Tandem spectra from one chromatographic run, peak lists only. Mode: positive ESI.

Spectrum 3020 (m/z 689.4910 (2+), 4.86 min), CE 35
691.5375 350
691.4680 21
184.0730 999
173.4582 145
124.9993 26

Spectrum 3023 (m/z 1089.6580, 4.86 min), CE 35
1089.6571 999
942.5873 97
924.5841 18
896.5803 24
843.5186 53
797.5186 22
742.4736 20
696.4690 47
121.0758 24
121.0714 23

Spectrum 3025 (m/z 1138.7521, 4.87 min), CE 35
731.4134 252
729.2924 201
675.3503 494
619.2889 442
596.3087 486
582.2913 999
564.2822 267
563.2261 289
219.1742 334
120.0803 407

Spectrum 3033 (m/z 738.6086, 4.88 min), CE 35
693.5526 270
665.5533 120
594.4834 400
477.4048 433
449.4102 258
364.3222 103
217.1541 999
213.1592 144
185.1643 94
86.0961 398

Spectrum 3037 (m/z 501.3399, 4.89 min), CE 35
501.3388 999
445.3204 84
443.3333 92
353.9230 78
333.2968 71
172.0540 81

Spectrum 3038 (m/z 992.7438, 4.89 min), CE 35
644.2785 999
569.8235 911
463.8002 839
451.8280 854
441.8394 797
298.3651 875
229.2475 738
178.2321 615
162.8772 797
111.0759 456

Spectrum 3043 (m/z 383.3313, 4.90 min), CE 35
383.3324 999
376.3977 343
272.9104 384
164.9198 482

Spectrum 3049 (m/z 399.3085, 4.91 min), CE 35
399.3080 999
351.9975 87
333.6660 79
296.2956 102
273.8415 82
205.1270 88
175.7846 86
111.0437 81

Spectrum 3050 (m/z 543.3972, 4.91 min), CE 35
426.9280 960
397.2964 887
393.9134 756
266.7929 999
221.2156 812
91.9352 720
80.0418 945
72.0189 901

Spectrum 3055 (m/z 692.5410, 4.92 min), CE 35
692.5396 83
629.8726 53
301.0995 50
194.1087 41
185.0771 108
184.0729 999
159.9816 38
136.8504 43
96.9219 37
86.0963 81

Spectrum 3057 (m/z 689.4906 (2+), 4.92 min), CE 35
1362.5315 25
691.5370 345
677.1466 21
184.0730 999
173.4609 177
124.9995 39

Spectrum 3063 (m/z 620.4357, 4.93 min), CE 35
620.4415 999
603.4095 437
462.2127 157
347.0384 152
321.2415 164
277.2165 329
233.1899 227
177.1116 159
133.0856 353
89.0594 453

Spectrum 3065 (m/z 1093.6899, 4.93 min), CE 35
944.2800 218
777.7088 167
582.2905 999
564.2799 326
339.9165 158
235.0318 175
233.2130 166
120.0804 537
114.8787 114

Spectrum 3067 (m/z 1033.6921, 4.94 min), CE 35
944.3257 57
596.3066 999
578.2962 385
465.2138 79
449.2381 66
403.2353 155
318.1447 172
207.1125 155
187.1434 79
120.0804 163

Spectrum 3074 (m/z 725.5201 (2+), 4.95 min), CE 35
1149.3462 110
784.8599 113
727.8855 139
311.3810 113
221.1385 236
210.1645 120
177.1118 206
173.4673 299
173.4575 999
133.0856 375

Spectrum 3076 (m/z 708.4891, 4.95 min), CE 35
708.4984 999
663.4573 435
607.3953 366
495.2690 606
439.2064 233
383.1419 119
277.2172 104
227.2017 234
133.0865 282
89.0599 190

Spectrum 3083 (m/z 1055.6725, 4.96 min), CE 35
1055.6730 999
908.6061 105
862.6033 35
791.0340 31
759.4704 34
648.4691 51
499.2150 41
352.1619 42
246.2165 33
189.1238 28

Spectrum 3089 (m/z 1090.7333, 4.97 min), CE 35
1045.6699 809
1017.6768 715
696.4709 727
651.7103 271
551.4213 494
533.4095 999
523.4247 724
505.4158 619
487.4034 298
159.0913 614

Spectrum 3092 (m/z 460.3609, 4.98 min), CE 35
460.3602 999
443.3570 155
410.3779 32
398.3779 66
384.3620 52
370.7581 29
167.9026 28
118.0049 31
101.9114 29
89.0594 32

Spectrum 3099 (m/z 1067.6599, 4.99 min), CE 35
1067.6552 999
996.6135 103
950.6093 58
886.9991 32
883.5354 70
837.5250 56
690.4567 59
582.2920 105
226.9710 33
120.0803 41

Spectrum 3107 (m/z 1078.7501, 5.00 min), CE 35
760.5208 115
598.2983 127
596.3063 999
582.2906 392
578.2994 189
480.5196 114
392.0806 109
318.1448 134
120.0804 156

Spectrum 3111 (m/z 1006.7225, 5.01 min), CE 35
1006.7250 434
1001.3016 281
775.9563 321
754.8909 266
601.1041 248
559.3195 359
542.2904 999
528.6276 271
524.2802 339
277.1982 254

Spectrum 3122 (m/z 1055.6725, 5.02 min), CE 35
1055.6733 999
966.9058 43
908.6061 120
795.5191 43
713.3004 43
695.7830 53
662.4868 49
648.4688 43
592.0546 45
192.1667 43

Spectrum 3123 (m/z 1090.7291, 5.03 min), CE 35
1045.6669 999
1017.6784 929
843.5392 504
696.4693 644
533.4100 706
523.4232 694
505.4160 821
487.4044 534
159.0913 865
136.0754 549

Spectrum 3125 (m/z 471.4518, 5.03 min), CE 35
453.3929 812
391.2386 439
388.7759 430
244.2263 553
226.2157 999
209.1895 503
191.1791 436
186.0907 428
133.0856 675
89.0595 579

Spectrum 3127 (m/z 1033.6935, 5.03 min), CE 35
596.3068 919
582.2913 999
578.2953 279
564.2817 280
465.2116 85
403.2348 114
389.2184 85
318.1445 224
207.1125 211
120.0804 250

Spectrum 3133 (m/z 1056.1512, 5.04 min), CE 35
908.6067 984
689.6227 637
662.4919 999
412.9874 586
397.9174 713
358.0520 544
340.3527 634
238.2365 540
198.1444 557
181.0490 563

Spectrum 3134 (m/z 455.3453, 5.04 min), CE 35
406.7004 749
314.9971 911
209.9010 832
133.0854 899
110.1161 765
95.9277 634
89.0597 999
79.1088 707

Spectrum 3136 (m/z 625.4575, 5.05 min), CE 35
379.1449 473
219.8886 415
214.2136 451
163.1901 471
158.9408 464
133.0851 677
123.1038 445
122.0466 439
89.0594 999

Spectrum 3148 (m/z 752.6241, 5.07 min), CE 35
707.5677 499
679.5724 207
608.4988 359
495.4153 137
477.4045 441
449.4100 559
231.1697 999
227.1998 127
199.1798 132
86.0961 791

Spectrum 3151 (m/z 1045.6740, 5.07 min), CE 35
1023.4651 391
1017.6708 615
841.4949 386
696.4719 580
533.4095 758
513.2703 429
505.4131 528
421.9279 370
170.0529 337
159.0913 999

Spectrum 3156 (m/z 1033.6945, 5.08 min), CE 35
596.3065 328
582.2905 999
564.2781 260
378.6768 123
318.1438 329
264.1304 122
140.1317 90
121.1633 72
120.0803 250

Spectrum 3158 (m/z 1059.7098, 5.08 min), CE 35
1059.7097 769
1012.4625 304
653.9518 286
596.3069 999
578.2944 602
512.5766 308
504.5061 284
388.1220 297
318.1438 283
120.0804 274

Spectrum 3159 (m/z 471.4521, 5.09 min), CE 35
453.3918 912
372.0713 404
354.0890 392
336.8694 428
226.2154 910
209.1893 566
89.0593 999
87.0438 483
85.9109 392
69.0698 430

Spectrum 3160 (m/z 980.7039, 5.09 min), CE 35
980.7009 999
882.2382 515
559.3189 588
542.2952 883
284.2924 480
207.2602 482
154.1632 371
151.0629 440
146.9682 410
127.0299 288

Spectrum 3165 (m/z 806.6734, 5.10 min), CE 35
503.0079 770
429.2609 853
361.6957 762
196.0222 727
141.8248 523
133.0855 999
128.0390 478
121.9569 437
100.9159 445
89.0593 462

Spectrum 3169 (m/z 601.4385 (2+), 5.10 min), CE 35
837.3684 112
603.4062 220
585.4462 169
417.2594 146
416.2552 139
401.8323 113
395.8497 134
177.1118 267
173.4628 999
133.0855 390

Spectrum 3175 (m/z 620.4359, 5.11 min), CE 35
620.4409 999
603.4113 323
583.6042 153
521.4421 147
277.2142 198
233.1890 230
227.2004 242
136.8768 166
133.0857 263
89.0594 488

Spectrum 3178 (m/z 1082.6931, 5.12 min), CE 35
1082.6931 999
841.6266 111
597.3090 473
596.3060 398
578.2933 155
545.0493 98
414.1071 118
207.1124 124
161.8123 101
120.0803 396

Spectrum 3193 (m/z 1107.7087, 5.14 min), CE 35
976.2868 195
617.1741 207
596.3058 999
578.2958 483
568.3091 185
436.6621 181
404.7492 196
238.2963 156
142.9902 168
120.0803 500

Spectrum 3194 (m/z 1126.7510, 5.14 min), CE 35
988.4498 94
680.9630 96
596.3068 999
578.2959 154
438.4738 93
262.0654 85
216.9648 79
207.1113 82
158.9608 74
120.0803 215

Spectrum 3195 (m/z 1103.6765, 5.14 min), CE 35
1103.6714 999
956.6042 100
877.0491 41
843.5181 55
817.8247 37
720.0951 38
641.0393 34
477.9632 36
165.0035 34
152.1039 26

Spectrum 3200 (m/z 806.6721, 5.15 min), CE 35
576.6188 927
457.5476 999
340.8848 862
330.6793 788
319.7353 819
313.9486 852
247.0592 837
143.0299 714
137.0817 750
88.8853 393

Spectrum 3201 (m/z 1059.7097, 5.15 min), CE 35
718.4366 212
598.6651 255
596.3070 999
582.2898 238
578.2947 304
562.1016 224
532.4516 221
532.2910 233
336.1547 221
197.8928 215

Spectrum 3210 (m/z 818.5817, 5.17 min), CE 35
688.5047 588
683.4771 503
650.7235 528
603.1673 473
463.8747 521
305.1238 461
288.1030 487
235.9923 438
133.0855 999
89.0594 571

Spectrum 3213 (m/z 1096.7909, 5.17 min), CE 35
1078.9753 255
778.2913 217
707.2600 245
596.3052 999
582.2950 229
578.2942 212
399.2127 217
206.0590 171
134.0551 149
120.0804 281

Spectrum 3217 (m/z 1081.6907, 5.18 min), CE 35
597.3113 980
596.3057 999
583.2935 491
582.2893 496
579.3002 338
578.2964 337
348.0015 224
318.1443 235
207.1115 218
120.0804 665

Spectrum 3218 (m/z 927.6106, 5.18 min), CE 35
695.6389 62
548.0674 65
321.4199 68
214.4376 55
195.2665 51
173.4635 999
173.4541 221
146.7064 47
118.2549 44
109.1718 39

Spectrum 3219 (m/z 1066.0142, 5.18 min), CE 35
572.3366 999
561.7864 884
316.1134 822
281.7292 861
268.2440 796
210.1961 821
200.8789 730

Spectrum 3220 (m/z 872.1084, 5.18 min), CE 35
740.1722 999
339.1723 839
322.9008 801
298.1146 773
252.0605 719
232.2941 751
181.1950 691
174.1347 681
161.9890 609
104.0157 482

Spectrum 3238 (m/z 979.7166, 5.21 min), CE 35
979.7152 867
748.3565 264
558.3228 999
540.3135 517
322.3212 274
265.2825 258
193.9754 241
140.0483 187
97.8720 138

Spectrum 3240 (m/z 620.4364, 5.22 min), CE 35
620.4409 999
603.4090 297
535.1758 128
277.2157 305
235.7480 141
147.0802 125
133.0855 259
121.0646 140
114.1272 121
89.0593 348

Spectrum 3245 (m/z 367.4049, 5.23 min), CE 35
367.4047 999
265.0833 18
149.9616 17
137.1679 15
125.9530 15
119.1014 17
117.0907 23
104.0697 15
100.8778 19

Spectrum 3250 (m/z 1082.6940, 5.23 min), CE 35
1082.6951 999
1001.6963 362
935.6272 280
736.4631 275
583.2958 658
582.2932 372
579.2964 263
429.5157 263
375.7575 297
120.0804 868

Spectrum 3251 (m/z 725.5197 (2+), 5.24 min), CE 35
1233.4872 120
727.0205 107
341.3412 153
221.1377 119
199.1248 118
177.1117 348
173.4652 999
173.4557 798
134.0888 167
133.0854 659

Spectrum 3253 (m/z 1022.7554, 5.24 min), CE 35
1007.7297 268
979.7134 661
560.3275 136
559.3265 274
558.3233 999
540.3144 294
341.1801 129
258.1443 141
187.1438 124
112.0752 183

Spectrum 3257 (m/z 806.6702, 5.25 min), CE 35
500.3974 999
290.7775 877
261.0653 885
231.1693 777
185.9692 704
184.0739 743
119.0939 581
89.0593 908

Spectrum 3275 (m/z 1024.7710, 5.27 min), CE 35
980.7157 999
962.7057 361
559.3263 740
558.3237 871
541.3159 239
540.3134 281
531.3287 160
321.0588 135
232.8516 136
112.0752 141

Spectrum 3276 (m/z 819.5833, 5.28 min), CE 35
806.4105 832
682.9693 855
570.3417 928
467.4930 999
300.2568 796
220.2672 767
153.0077 608
151.0034 650
146.9918 645
133.0856 608

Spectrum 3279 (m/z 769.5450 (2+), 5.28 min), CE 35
1455.0677 110
1345.9633 137
1080.7892 113
769.5502 141
761.0281 117
732.2711 187
221.1376 163
177.1114 263
173.4626 999
133.0854 590

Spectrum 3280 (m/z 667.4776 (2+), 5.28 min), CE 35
1155.0592 97
643.8497 83
633.2009 92
371.0383 92
262.3405 76
243.4066 77
239.9775 75
177.1115 105
173.4599 999
133.0854 263

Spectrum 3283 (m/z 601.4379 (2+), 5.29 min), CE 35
417.2590 551
416.2551 282
329.3780 280
177.1120 684
173.4649 964
173.4555 682
147.3678 328
147.3576 787
147.3478 346
133.0855 999

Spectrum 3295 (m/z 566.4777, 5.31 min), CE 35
503.4080 999
414.0973 376
387.2170 360
311.2927 535
294.8781 410
228.7359 356
209.8469 350
185.1322 329
97.0972 365
89.0594 453

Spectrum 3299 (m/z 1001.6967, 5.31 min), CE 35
1001.6957 999
983.6874 42
959.7263 20
957.6719 92
913.6415 19
892.6719 17
811.1096 20
772.5041 19
235.0166 17
205.8023 17

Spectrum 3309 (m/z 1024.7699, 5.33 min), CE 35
980.7169 999
980.1754 112
962.7053 308
959.6068 118
952.7274 127
666.2013 116
559.3264 777
558.3232 656
472.1149 120
336.7227 110

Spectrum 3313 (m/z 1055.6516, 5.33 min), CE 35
1055.6528 999
984.6149 131
871.5281 56
825.5267 31
724.4636 32
708.9079 27
561.4046 25
443.0642 22
237.7632 25
180.9020 25

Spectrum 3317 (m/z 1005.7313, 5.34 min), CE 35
1005.7321 490
986.6315 214
558.3230 999
540.3134 403
523.6406 204
477.1672 200
405.7144 201
327.0707 190
304.9091 190
281.7314 212

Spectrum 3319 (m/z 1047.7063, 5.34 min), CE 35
729.5237 169
596.3063 999
582.2920 529
578.2969 510
564.2830 236
494.3533 148
399.4859 134
318.1438 185
264.0988 126
120.0802 357

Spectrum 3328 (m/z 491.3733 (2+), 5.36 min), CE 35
721.4108 123
591.3582 162
356.8480 125
342.5357 119
236.5075 126
221.1377 197
177.1114 396
173.4632 999
173.4544 151
133.0855 704

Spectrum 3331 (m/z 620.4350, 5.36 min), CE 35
620.4406 999
603.4086 261
329.2427 116
280.6905 133
277.2155 275
233.1892 175
227.1998 190
165.0910 160
133.0855 315
89.0593 307

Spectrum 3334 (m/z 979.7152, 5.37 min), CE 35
979.7136 401
961.7069 269
765.0493 159
717.9377 154
558.3234 999
540.3136 386
429.4282 157
235.2489 150
195.8126 124
112.0754 124

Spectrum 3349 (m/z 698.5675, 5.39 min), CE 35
698.5726 999
546.8114 48
347.9254 47
311.2959 103
308.2594 59
172.1085 71
133.0974 76
116.0711 211
115.0871 337
89.0598 47

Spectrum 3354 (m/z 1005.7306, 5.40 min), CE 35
987.7151 300
558.3238 999
352.1857 156
205.0279 150

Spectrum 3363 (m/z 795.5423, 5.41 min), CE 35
795.5428 999
750.6098 221
722.6109 259
637.5278 186
505.4253 213
476.4274 217
247.1911 212
246.1884 250
245.1855 301
86.0961 453

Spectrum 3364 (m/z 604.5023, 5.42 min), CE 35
604.5029 999
489.4691 21
377.8550 25
295.9159 20
284.3236 20
263.1633 33
196.1366 20
124.0599 21
123.0415 20
94.1164 21

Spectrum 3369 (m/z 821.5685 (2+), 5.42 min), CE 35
1235.2439 75
994.5677 89
940.9039 75
934.9542 70
686.9479 73
573.3795 76
563.5015 112
351.3357 75
295.3832 72
173.4619 999

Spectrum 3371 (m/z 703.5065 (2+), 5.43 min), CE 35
705.5531 272
184.0730 999
173.4611 115
133.0854 22
124.9995 26

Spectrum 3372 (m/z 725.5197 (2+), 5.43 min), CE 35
1217.9003 127
727.5378 250
668.4619 119
538.4902 999
398.2471 114
173.4580 564
147.3644 146
147.3540 237
147.3449 133
133.0858 191

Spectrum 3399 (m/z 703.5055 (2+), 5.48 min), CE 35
705.5528 293
184.0730 999
173.4573 27
124.9994 27

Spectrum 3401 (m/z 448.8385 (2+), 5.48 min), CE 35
518.1294 70
430.3799 185
330.7979 79
225.0810 66
212.4386 78
177.1112 141
173.4634 999
173.4540 189
148.9904 66
133.0855 183

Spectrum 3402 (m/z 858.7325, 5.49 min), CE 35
737.0585 552
531.8027 496
273.1791 425
181.2357 392
177.1115 630
133.0854 999
119.9842 384
98.9224 242
97.9733 209
95.0040 224

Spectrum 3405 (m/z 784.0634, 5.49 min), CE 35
523.8542 999
471.1730 832
458.9943 869
305.9871 755
282.7855 793
226.0291 795
153.1436 584
133.0855 853
109.0797 523
93.0644 466

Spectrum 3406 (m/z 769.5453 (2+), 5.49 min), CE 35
916.5618 119
761.0309 151
656.4957 398
543.4128 252
353.2169 115
341.3409 155
221.1380 240
177.1115 348
173.4619 999
133.0855 964

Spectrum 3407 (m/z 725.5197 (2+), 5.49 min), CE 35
718.0082 46
717.5068 71
537.4866 999
221.1373 53
199.1245 51
177.1115 133
173.4666 53
173.4570 101
147.3534 58
133.0854 232

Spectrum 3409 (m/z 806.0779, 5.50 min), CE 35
741.4233 758
656.4448 696
634.2764 639
502.4451 999
407.4350 554
380.4074 610
275.1960 577
177.1116 814
133.0856 814
89.0594 712

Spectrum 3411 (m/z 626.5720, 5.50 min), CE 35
618.7948 394
562.5197 513
378.4097 705
348.8819 448
283.2635 851
268.3000 429
221.1385 392
133.0857 416
119.8372 391
89.0594 999

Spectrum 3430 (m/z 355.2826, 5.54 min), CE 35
355.2815 999
165.9114 233
158.9908 257
90.9762 283

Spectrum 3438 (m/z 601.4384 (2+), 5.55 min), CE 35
700.4833 179
585.4500 208
417.2603 336
416.2572 234
262.9231 164
250.3656 163
178.1156 198
177.1120 350
173.4629 999
133.0858 662

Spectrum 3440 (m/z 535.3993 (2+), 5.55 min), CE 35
537.5047 676
537.3371 372
518.4917 413
254.2469 463
173.4660 383
173.4569 999
147.3610 680
147.3510 331
142.1580 403
133.0854 705

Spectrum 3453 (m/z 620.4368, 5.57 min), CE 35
620.4398 999
603.4077 475
277.2159 384
233.1899 224
227.1999 177
192.2268 159
177.1117 169
133.0854 225
121.0648 203
89.0594 402

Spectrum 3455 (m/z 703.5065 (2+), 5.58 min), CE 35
705.6171 59
705.5528 247
677.5697 36
184.0730 999
173.4673 43
173.4581 211
147.3697 57
147.3596 121
147.3494 59
133.0857 78

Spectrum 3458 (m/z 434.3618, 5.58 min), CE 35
434.3609 999
365.0863 268
202.8997 271
169.0755 283
168.0731 336
154.8033 230
154.1601 259
105.9182 261
88.9225 250
74.8954 260

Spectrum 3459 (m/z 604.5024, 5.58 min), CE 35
604.5040 999
586.4877 35
348.9345 38
348.2572 66
321.3837 37
177.1268 58
124.0060 41
94.8799 38
80.1093 34
76.8948 35

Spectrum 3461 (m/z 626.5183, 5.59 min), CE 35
429.0876 280
371.1009 539
355.0699 999
299.0609 775
285.0092 579
281.0508 248
225.0424 433
223.0630 422
91.0570 450
89.0593 232

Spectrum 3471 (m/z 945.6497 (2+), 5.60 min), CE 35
1278.6552 98
1040.0701 97
815.6611 86
521.7889 90
334.8032 92
258.9213 73
173.4667 406
173.4571 999
166.2516 65

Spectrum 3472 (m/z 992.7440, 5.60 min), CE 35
661.1022 999
428.1196 952
331.3250 889
324.9449 967
206.1909 779
171.0868 851
113.9962 681
108.0215 499

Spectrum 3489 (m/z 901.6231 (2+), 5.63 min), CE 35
1015.3066 151
630.7391 172
465.9862 169
311.0121 155
273.4919 148
196.5132 120
178.7378 113
173.4639 999
173.4548 294
154.5923 146

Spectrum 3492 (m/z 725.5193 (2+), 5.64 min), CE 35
1213.8746 104
718.0134 93
537.4867 999
492.2043 88
342.3449 84
221.1377 148
177.1116 278
173.4680 154
173.4590 739
133.0855 557

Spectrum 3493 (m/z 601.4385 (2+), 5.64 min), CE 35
1186.9146 97
1009.7376 107
974.5984 99
472.7914 97
417.2607 157
221.1375 112
177.1117 370
173.4599 999
133.0855 639
117.0905 112

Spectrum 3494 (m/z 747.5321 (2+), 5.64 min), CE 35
771.2216 117
749.5330 175
499.1358 116
221.1379 176
178.1149 136
177.1118 322
173.4682 191
173.4593 999
134.0886 133
133.0855 758

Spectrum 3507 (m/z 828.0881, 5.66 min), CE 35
703.8576 179
409.5070 187
226.3875 162
193.9436 144
184.0728 275
173.4656 924
173.4560 999
136.5401 147
133.2637 123
121.7451 154

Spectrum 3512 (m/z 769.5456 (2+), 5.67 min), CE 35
769.5512 236
761.5338 185
353.2162 129
341.3418 193
221.1378 192
199.1251 137
177.1118 517
173.4651 546
173.4555 381
133.0855 999

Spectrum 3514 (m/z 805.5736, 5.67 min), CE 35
554.2351 73
517.8516 76
318.3618 69
229.2569 58
184.0728 999
169.0143 57
133.0852 74
124.9994 97
97.8820 48
89.0592 46

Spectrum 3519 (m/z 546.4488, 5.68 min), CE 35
546.4478 999
437.9069 40
420.8180 40
389.1715 42
383.4296 48
264.9607 37
89.0593 42

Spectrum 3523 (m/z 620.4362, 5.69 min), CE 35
620.4407 999
603.4085 396
491.2850 138
277.2156 302
233.1899 150
177.1117 140
165.0906 139
133.0856 265
121.0643 126
89.0594 425

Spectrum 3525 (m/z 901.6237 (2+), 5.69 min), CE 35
1635.6871 128
1535.9836 120
903.1238 195
469.5082 110
413.4410 109
408.4517 104
386.0988 98
280.2449 101
264.2812 101
173.4600 999

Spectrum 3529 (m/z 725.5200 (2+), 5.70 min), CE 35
718.0057 148
717.5051 179
537.4864 911
341.3410 156
309.1909 136
221.1377 244
177.1117 459
173.4655 572
173.4554 458
133.0855 999

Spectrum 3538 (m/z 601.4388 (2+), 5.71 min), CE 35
606.5202 243
603.4447 269
417.2612 302
221.1380 255
177.1118 251
173.4667 338
173.4574 999
147.3668 295
147.3569 579
133.0856 945

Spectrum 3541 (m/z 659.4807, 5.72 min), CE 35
521.4557 999
266.2477 25
135.1166 21
109.1009 39
97.1010 21
95.0851 50
83.0852 41
81.0697 29

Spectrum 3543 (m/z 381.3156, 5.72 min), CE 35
381.3156 999
363.0239 39
347.7530 40
225.1629 47
196.1255 63
195.1222 114
173.0953 58
157.0897 39
133.0854 39
89.0594 112

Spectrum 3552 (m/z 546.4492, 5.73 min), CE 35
546.4474 999
528.4861 123
354.2995 97
348.0846 88
334.7623 97
265.1589 120
139.9406 100
127.9057 94
82.0717 83

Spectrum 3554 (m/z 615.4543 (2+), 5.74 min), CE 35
627.4546 139
617.5948 561
617.4913 184
563.0093 138
525.3510 148
426.5684 142
215.3963 137
173.4657 955
173.4561 999
133.0854 299

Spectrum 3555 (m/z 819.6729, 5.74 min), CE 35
774.6179 385
661.5350 383
530.4389 518
521.2656 296
502.4453 487
263.2877 252
246.1888 362
245.1852 999
173.1362 213
123.9334 231

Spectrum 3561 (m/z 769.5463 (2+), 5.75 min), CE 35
1257.8997 129
769.5577 227
761.5350 116
353.2169 103
341.3413 176
221.1378 236
177.1117 423
173.4663 150
173.4567 253
133.0855 999

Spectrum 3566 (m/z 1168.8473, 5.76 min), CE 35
961.9611 975
913.0649 971
701.8254 771
650.4044 902
630.3668 999
602.3327 722
289.8023 758
258.7440 749
211.9147 620
132.8477 517

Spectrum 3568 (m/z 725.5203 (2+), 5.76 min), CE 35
727.6852 316
718.5063 250
184.0731 499
177.1118 284
173.4642 999
173.4549 323
147.3694 318
147.3586 597
147.3489 260
133.0855 354

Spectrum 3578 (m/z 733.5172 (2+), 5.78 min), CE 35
832.1064 206
717.5246 190
332.5977 247
249.0041 180
209.8980 175
177.1116 256
175.0961 188
173.4657 639
173.4561 657
133.0855 999

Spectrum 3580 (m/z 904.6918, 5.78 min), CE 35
651.7030 913
603.9475 813
595.7448 997
519.0041 831
508.6633 990
470.8674 945
467.9414 935
352.2878 999
165.2108 807
133.0857 994

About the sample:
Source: Homo sapiens
Instrument: Obitrap ID-X Tribrid
Decomposition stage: Skeletonised
Time: 219 days post-mortem
Material: tibial bone
Method: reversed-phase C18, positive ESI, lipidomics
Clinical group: deceased body donor
Data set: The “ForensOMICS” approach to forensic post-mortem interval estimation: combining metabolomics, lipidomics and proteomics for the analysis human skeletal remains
